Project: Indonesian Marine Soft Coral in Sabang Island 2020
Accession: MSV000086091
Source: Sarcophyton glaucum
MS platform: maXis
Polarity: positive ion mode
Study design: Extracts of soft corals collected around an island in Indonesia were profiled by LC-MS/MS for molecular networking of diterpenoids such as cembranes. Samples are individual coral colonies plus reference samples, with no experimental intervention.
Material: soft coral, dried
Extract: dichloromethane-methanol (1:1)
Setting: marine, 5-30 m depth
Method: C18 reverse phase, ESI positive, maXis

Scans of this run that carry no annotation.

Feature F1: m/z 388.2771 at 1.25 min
124.965(4)  174.917(4)  311.192(5)  326.206(4)  337.165(36)
341.167(6)  351.190(5)  353.168(5)  355.178(100)  356.183(25)
357.185(6)  369.194(46)  370.194(15)  373.951(6)  386.192(5)

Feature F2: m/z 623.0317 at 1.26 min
287.936(4)  311.936(4)  331.943(6)  351.949(7)  353.948(5)
391.966(4)  393.964(17)  413.970(11)  415.966(12)  455.982(17)
457.976(5)  475.990(18)  477.984(31)  540.004(79)  541.004(8)
558.014(27)  559.018(4)  623.031(100)

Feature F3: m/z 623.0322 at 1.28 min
287.934(4)  290.913(4)  331.944(11)  351.951(8)  393.963(19)
395.961(4)  413.971(10)  415.967(12)  455.982(16)  457.980(5)
475.990(18)  477.985(34)  478.987(4)  540.003(89)  541.006(11)
558.016(26)  623.032(100)

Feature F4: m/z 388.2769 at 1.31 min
58.026(8)  164.883(4)  221.045(4)  305.089(4)  337.166(11)
338.167(5)  339.169(5)  343.218(5)  355.179(100)  356.182(28)
357.189(7)  369.165(7)  369.190(9)  370.199(7)

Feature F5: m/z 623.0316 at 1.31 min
289.931(6)  331.945(6)  351.950(6)  353.945(4)  393.964(16)
413.971(10)  415.965(10)  455.983(14)  457.984(4)  475.990(14)
477.985(31)  540.003(72)  541.005(9)  558.015(24)  623.032(100)

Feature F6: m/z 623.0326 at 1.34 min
269.923(4)  289.930(5)  331.943(11)  351.952(7)  353.944(4)
393.965(17)  413.971(15)  415.966(12)  455.983(15)  457.977(5)
475.989(18)  477.983(29)  540.004(82)  541.006(10)  558.013(31)
623.032(100)

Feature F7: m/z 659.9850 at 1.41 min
325.203(11)  327.221(8)  339.182(24)  340.190(20)  341.199(100)
342.168(4)  342.204(20)  343.166(6)  343.213(15)  344.216(5)
345.158(6)  345.189(6)  345.235(8)  355.182(13)  356.180(8)
357.194(33)  358.196(11)  359.208(9)  360.243(4)  361.224(6)

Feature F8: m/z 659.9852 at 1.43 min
323.187(5)  325.202(5)  326.207(5)  327.220(8)  339.185(31)
340.185(19)  341.200(100)  342.201(20)  343.210(20)  353.155(4)
355.179(13)  356.181(6)  357.195(44)  358.195(20)  359.213(7)

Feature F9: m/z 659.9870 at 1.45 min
325.206(10)  329.249(5)  339.185(32)  340.186(11)  341.198(100)
342.204(22)  343.178(9)  343.215(40)  345.236(7)  355.183(28)
356.184(13)  357.194(42)  358.197(8)  359.214(12)  361.240(4)
480.349(5)

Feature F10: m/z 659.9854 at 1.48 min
325.197(8)  327.212(9)  339.183(27)  340.182(14)  341.199(100)
342.204(32)  343.150(4)  343.208(16)  344.215(7)  355.177(14)
356.186(5)  357.194(30)  358.197(9)  359.212(13)  360.207(6)

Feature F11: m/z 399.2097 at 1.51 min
105.040(1)  109.072(1)  115.929(1)  161.108(1)  272.873(1)
283.128(1)  316.943(1)  331.195(1)  339.183(19)  340.190(2)
341.196(2)  355.146(1)  383.171(1)  399.207(100)

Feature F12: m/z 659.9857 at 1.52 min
323.183(8)  325.203(8)  327.215(8)  337.167(5)  339.183(19)
341.198(100)  342.205(15)  343.141(4)  343.180(12)  343.215(13)
344.216(7)  355.178(31)  356.183(8)  357.194(44)  358.194(11)
359.208(6)  360.213(5)  399.206(9)

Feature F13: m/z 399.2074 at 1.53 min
115.930(1)  339.184(19)  340.183(3)  341.194(2)  399.208(100)

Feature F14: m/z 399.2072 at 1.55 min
339.182(14)  340.186(2)  341.193(1)  399.207(100)

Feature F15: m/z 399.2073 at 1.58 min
339.184(15)  340.184(3)  341.194(2)  399.207(100)

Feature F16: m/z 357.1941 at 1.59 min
99.048(5)  105.039(5)  131.057(4)  133.071(4)  135.053(6)
150.870(5)  155.059(8)  169.077(6)  172.067(4)  178.868(5)
183.096(8)  185.113(4)  191.085(5)  197.108(4)  215.124(4)
273.063(4)  281.170(4)  337.162(6)  339.181(29)  355.178(30)
357.195(100)

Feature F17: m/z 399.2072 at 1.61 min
115.930(1)  133.942(1)  339.183(18)  340.187(6)  341.166(1)
341.196(1)  393.960(1)  397.190(1)  399.206(100)

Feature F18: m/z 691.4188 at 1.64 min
339.185(4)  355.179(38)  356.183(16)  357.194(100)  358.198(23)
373.188(7)

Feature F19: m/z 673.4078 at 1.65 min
339.183(15)  341.199(7)  355.178(87)  356.181(16)  357.195(100)
358.199(20)  359.205(6)  371.174(4)

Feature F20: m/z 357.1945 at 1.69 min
339.181(100)  340.186(15)  355.179(26)  355.214(8)  357.194(64)

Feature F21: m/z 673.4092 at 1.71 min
337.167(4)  339.183(32)  340.187(6)  341.164(6)  341.198(10)
355.179(37)  356.185(9)  357.194(100)  358.197(21)  359.207(7)

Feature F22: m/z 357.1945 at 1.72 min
339.181(100)  340.187(18)  341.191(5)  355.180(23)  357.194(58)

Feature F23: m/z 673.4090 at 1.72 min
339.184(37)  340.185(9)  341.162(11)  341.198(11)  355.178(30)
356.180(5)  357.195(100)  358.198(24)  359.208(6)

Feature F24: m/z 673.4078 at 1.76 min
339.185(36)  340.184(5)  341.166(7)  341.196(15)  355.179(44)
356.183(12)  357.194(100)  358.197(21)  359.208(12)  361.226(5)
369.188(8)  373.193(6)

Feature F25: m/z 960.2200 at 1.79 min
158.937(6)  226.936(5)  325.205(8)  337.162(7)  339.184(98)
340.186(29)  341.198(60)  342.203(19)  343.220(9)  344.205(4)
357.194(11)  622.025(4)  630.794(4)  644.010(100)  645.019(18)

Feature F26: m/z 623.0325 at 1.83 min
287.937(4)  289.932(6)  329.947(4)  331.943(6)  351.952(5)
393.963(17)  413.973(10)  415.967(14)  455.983(15)  457.980(4)
475.988(17)  477.987(27)  540.004(77)  541.005(9)  558.016(23)
623.031(100)

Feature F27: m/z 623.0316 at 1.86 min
289.932(6)  290.917(5)  331.942(9)  351.953(8)  353.945(4)
373.953(4)  393.964(15)  395.961(4)  413.970(9)  415.966(17)
455.984(16)  457.978(5)  475.989(19)  477.985(36)  478.979(4)
540.004(91)  541.009(12)  558.015(30)  623.031(100)

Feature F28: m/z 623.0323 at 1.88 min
289.931(4)  331.943(9)  351.953(5)  353.948(4)  393.964(19)
413.969(8)  415.965(12)  455.984(13)  457.980(5)  475.991(16)
477.985(30)  540.004(80)  541.007(9)  558.014(30)  623.032(100)

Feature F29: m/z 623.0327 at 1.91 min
289.931(5)  331.943(11)  351.951(7)  393.964(20)  413.970(7)
415.966(11)  455.986(12)  457.976(4)  475.989(17)  477.986(29)
478.988(4)  540.004(74)  541.008(7)  558.017(28)  623.031(100)

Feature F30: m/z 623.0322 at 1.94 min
269.922(4)  289.932(4)  291.927(4)  331.945(9)  351.951(7)
353.947(5)  393.963(16)  413.971(12)  415.967(11)  455.982(14)
457.979(5)  475.991(15)  477.986(31)  478.984(4)  540.004(82)
541.002(8)  558.014(25)  623.031(100)

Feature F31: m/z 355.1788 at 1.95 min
135.096(5)  157.077(5)  198.924(6)  199.132(4)  214.912(6)
223.936(5)  232.916(5)  240.958(5)  252.911(5)  295.101(7)
330.912(6)  337.163(10)  339.185(8)  347.172(5)  353.170(17)
355.179(100)

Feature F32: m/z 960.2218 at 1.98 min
132.961(4)  337.166(5)  339.183(60)  340.185(10)  341.200(52)
342.201(20)  343.172(4)  357.196(8)  644.012(100)  645.012(14)
646.004(5)

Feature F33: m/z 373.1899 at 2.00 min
84.925(5)  149.076(5)  157.077(5)  185.112(5)  212.130(4)
226.962(5)  242.152(4)  244.012(5)  250.939(5)  288.949(5)
292.921(5)  295.068(5)  307.986(8)  311.186(5)  313.928(6)
355.178(28)  356.182(4)  371.171(16)  371.209(10)  373.189(100)

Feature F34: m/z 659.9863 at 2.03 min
325.200(7)  339.182(32)  340.188(11)  341.199(100)  342.199(28)
343.210(23)  344.213(7)  355.179(31)  355.213(6)  357.194(48)
358.190(5)  359.210(5)  503.042(4)

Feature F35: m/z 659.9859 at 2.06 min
318.859(5)  325.199(7)  327.215(6)  339.184(47)  340.186(18)
341.199(100)  342.201(53)  343.181(15)  343.210(31)  345.165(8)
345.230(10)  355.180(39)  356.184(7)  357.159(5)  357.194(52)
358.195(11)  359.215(10)  361.218(8)  377.196(5)

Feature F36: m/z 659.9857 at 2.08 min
281.122(5)  325.201(7)  326.199(5)  327.215(4)  339.186(26)
340.185(19)  341.200(100)  342.201(24)  343.183(6)  343.213(22)
344.217(6)  355.180(35)  356.182(8)  357.155(4)  357.196(49)
358.204(9)  358.251(5)  359.208(12)  360.212(7)  454.849(8)
459.099(4)

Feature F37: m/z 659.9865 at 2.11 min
151.086(4)  282.129(5)  313.166(5)  325.199(6)  327.214(8)
339.182(29)  340.185(7)  341.198(100)  342.201(32)  343.177(21)
343.215(23)  344.214(9)  345.201(6)  345.230(14)  346.236(5)
355.178(33)  356.174(5)  357.196(31)  358.196(9)  359.212(10)
399.201(7)  464.137(5)

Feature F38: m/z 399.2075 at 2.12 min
84.927(1)  198.165(1)  247.919(1)  339.184(20)  340.187(4)
341.196(2)  357.194(2)  399.207(100)

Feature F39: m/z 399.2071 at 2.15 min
339.183(21)  340.186(4)  341.197(1)  399.207(100)

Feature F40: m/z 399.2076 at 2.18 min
171.095(1)  339.182(22)  340.186(4)  341.194(2)  357.193(1)
399.207(100)

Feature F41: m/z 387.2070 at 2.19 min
229.072(4)  238.946(3)  309.169(4)  312.894(3)  325.206(3)
326.213(3)  355.180(3)  359.179(3)  369.193(6)  385.146(3)
385.229(3)  387.207(100)

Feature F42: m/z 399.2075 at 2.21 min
93.037(3)  115.930(3)  121.069(1)  152.956(2)  182.040(1)
198.167(1)  213.108(2)  229.123(2)  232.894(1)  252.925(1)
262.909(1)  271.893(1)  329.176(2)  339.183(29)  340.187(8)
341.163(1)  341.201(7)  356.187(1)  357.191(2)  399.207(100)

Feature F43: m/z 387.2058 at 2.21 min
95.053(5)  98.038(3)  143.064(5)  222.883(4)  260.024(3)
312.898(3)  325.204(3)  327.153(4)  371.182(7)  385.168(4)
387.206(100)

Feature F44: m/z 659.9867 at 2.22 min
313.132(5)  314.136(4)  325.204(5)  327.220(5)  328.221(4)
339.185(26)  340.187(9)  341.151(6)  341.198(100)  342.206(28)
343.173(7)  343.213(25)  345.194(8)  355.180(12)  356.184(8)
357.194(21)  358.205(6)  359.207(8)  369.194(5)  387.205(7)
622.021(4)

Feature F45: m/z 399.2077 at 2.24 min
115.932(7)  171.094(5)  194.913(5)  220.113(4)  272.038(4)
339.181(30)  340.187(15)  341.196(26)  355.177(5)  367.140(8)
368.137(4)  397.183(7)  399.207(100)

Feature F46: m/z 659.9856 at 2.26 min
325.198(5)  327.216(8)  328.231(5)  339.185(31)  340.187(8)
341.199(100)  342.199(22)  343.137(11)  343.180(15)  343.211(11)
344.208(5)  345.195(9)  345.236(5)  355.184(16)  357.159(8)
357.195(27)  359.218(8)  373.195(8)

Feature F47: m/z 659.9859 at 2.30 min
323.194(5)  325.205(9)  327.221(10)  339.182(33)  340.185(16)
341.199(100)  342.200(18)  343.176(9)  343.212(21)  355.178(25)
356.180(7)  357.195(29)  358.191(6)  359.178(4)  359.208(8)

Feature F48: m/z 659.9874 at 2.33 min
220.917(4)  325.202(6)  327.184(6)  327.219(17)  339.182(29)
340.188(5)  341.199(100)  342.205(38)  343.179(12)  343.213(17)
344.220(8)  345.157(5)  345.228(5)  346.168(8)  355.179(41)
356.187(10)  357.194(26)  358.195(8)

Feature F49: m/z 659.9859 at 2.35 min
325.204(9)  327.216(11)  339.184(22)  340.184(8)  341.197(100)
342.206(16)  343.183(11)  343.212(15)  345.158(6)  355.179(17)
357.196(22)  358.198(5)  359.206(9)

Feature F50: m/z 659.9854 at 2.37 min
226.938(4)  325.204(16)  327.181(6)  327.222(10)  339.183(24)
340.188(13)  341.198(100)  342.203(31)  343.178(8)  343.214(17)
345.153(5)  355.180(15)  356.171(4)  357.192(20)  358.199(5)
359.212(10)

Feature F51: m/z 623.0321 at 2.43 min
289.931(5)  331.945(9)  333.938(4)  351.953(7)  353.946(4)
393.963(17)  413.970(12)  415.967(10)  455.984(12)  457.979(6)
475.991(16)  477.985(31)  540.004(77)  541.007(10)  558.016(25)
623.032(100)

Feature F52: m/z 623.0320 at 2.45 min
269.924(5)  289.931(5)  290.914(4)  331.942(12)  351.953(7)
373.957(4)  393.964(18)  413.970(11)  415.966(12)  455.982(15)
457.977(6)  475.990(17)  477.985(30)  540.004(80)  541.008(9)
558.015(26)  623.033(100)

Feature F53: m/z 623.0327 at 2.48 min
269.922(4)  289.932(5)  331.942(9)  333.939(4)  351.951(5)
393.963(18)  413.970(11)  415.966(10)  455.983(14)  457.979(5)
475.990(16)  477.985(34)  540.004(77)  541.008(8)  558.014(26)
623.032(100)

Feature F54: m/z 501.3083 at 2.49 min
156.057(36)  157.060(6)  185.086(100)  186.090(13)

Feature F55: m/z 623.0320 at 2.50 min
125.965(4)  289.932(8)  290.914(5)  291.927(5)  331.946(10)
351.950(6)  353.946(6)  373.958(4)  393.964(19)  411.974(4)
413.970(13)  415.967(13)  455.982(17)  457.977(5)  475.990(24)
477.984(32)  478.982(4)  540.003(91)  541.007(11)  558.015(31)
623.032(100)

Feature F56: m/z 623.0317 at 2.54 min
289.930(5)  331.944(10)  351.951(5)  393.963(18)  413.973(9)
415.967(9)  455.982(13)  457.979(4)  475.989(16)  477.984(27)
540.003(73)  541.007(8)  558.015(22)  623.031(100)

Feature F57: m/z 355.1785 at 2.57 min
107.050(5)  132.063(4)  134.041(5)  149.070(5)  217.145(5)
232.948(5)  315.150(5)  337.166(18)  339.180(5)  353.162(12)
353.218(6)  355.178(100)

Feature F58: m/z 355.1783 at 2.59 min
90.946(5)  98.950(5)  133.072(6)  169.078(8)  172.789(5)
175.089(5)  270.906(5)  353.166(8)  355.178(100)

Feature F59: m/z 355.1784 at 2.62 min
105.040(4)  131.055(3)  145.075(4)  161.071(4)  177.040(3)
184.929(3)  188.897(3)  206.912(5)  223.016(3)  297.027(4)
301.200(3)  337.162(3)  339.184(5)  353.169(8)  355.178(100)

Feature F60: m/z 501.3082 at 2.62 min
156.057(36)  157.060(7)  185.086(100)  186.089(12)  501.304(5)
